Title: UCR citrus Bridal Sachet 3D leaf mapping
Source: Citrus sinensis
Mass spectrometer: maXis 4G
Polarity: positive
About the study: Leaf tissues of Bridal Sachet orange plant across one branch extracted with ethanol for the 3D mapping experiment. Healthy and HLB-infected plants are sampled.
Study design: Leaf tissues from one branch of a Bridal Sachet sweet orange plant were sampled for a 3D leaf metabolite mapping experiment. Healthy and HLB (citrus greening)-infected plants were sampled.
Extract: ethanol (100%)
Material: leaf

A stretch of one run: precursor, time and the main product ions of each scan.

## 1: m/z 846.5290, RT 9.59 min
(90.0632 6)
(160.0298 5)
(259.2021 5)
(287.1497 6)
(331.1704 7)
(339.1042 5)
(419.2311 6)
(640.9197 5)
(842.5725 17)
(846.5261 100)

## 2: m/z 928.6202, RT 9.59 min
(133.0802 10)
(149.0912 11)
(185.9194 11)
(193.1212 11)
(195.0578 10)
(321.9317 22)
(428.7881 13)
(457.8674 13)
(811.0143 10)
(928.6201 100)

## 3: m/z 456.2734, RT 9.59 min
(89.0524 17)
(133.0824 38)
(146.0901 15)
(188.1040 15)
(233.1941 21)
(348.2214 15)
(401.9994 14)
(451.2300 15)
(454.2736 33)
(456.2712 100)

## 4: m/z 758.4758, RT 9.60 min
(218.0744 4)
(287.1540 4)
(405.7433 3)
(463.2514 3)
(507.2812 3)
(686.3905 3)
(754.5107 6)
(754.5489 3)
(755.5328 7)
(758.4758 100)

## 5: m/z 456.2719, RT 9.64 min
(89.0538 20)
(165.0873 25)
(205.1118 11)
(232.1308 12)
(233.1933 18)
(315.1781 11)
(389.2158 32)
(446.2832 22)
(454.2629 18)
(456.2694 100)

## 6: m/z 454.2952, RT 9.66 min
(113.1319 31)
(121.0612 35)
(177.1107 42)
(277.2177 32)
(304.1957 37)
(389.2210 33)
(406.9666 32)
(445.2731 42)
(451.2294 32)
(451.2965 100)

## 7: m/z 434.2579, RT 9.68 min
(191.0199 11)
(232.1340 13)
(237.0331 10)
(366.2076 10)
(397.2226 9)
(411.2469 13)
(415.2590 18)
(431.7549 14)
(432.7446 10)
(434.2589 100)

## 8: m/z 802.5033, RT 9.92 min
(156.0742 4)
(188.0645 6)
(199.0939 7)
(233.1857 6)
(310.2292 4)
(479.2549 5)
(729.4120 6)
(798.5500 19)
(799.5599 5)
(802.5008 100)

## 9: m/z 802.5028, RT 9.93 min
(89.0577 3)
(287.1430 6)
(315.1568 3)
(507.0565 3)
(551.2982 4)
(729.4244 5)
(746.3430 4)
(798.5532 11)
(799.5543 10)
(802.5020 100)

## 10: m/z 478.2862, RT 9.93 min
(133.0816 28)
(166.0891 28)
(175.0957 19)
(210.1188 15)
(233.1956 20)
(274.1223 15)
(326.2065 31)
(467.2895 26)
(475.7873 20)
(478.2858 100)

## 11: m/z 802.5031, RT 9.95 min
(89.0557 6)
(141.1066 4)
(147.0819 4)
(199.0955 5)
(271.1671 4)
(466.9352 4)
(567.2987 5)
(798.5493 12)
(799.5497 9)
(802.5032 100)

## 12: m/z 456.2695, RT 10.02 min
(89.0548 40)
(121.0605 25)
(133.0862 35)
(177.1131 19)
(200.0904 22)
(233.1925 23)
(304.1902 29)
(445.2921 25)
(453.7658 21)
(456.2688 100)
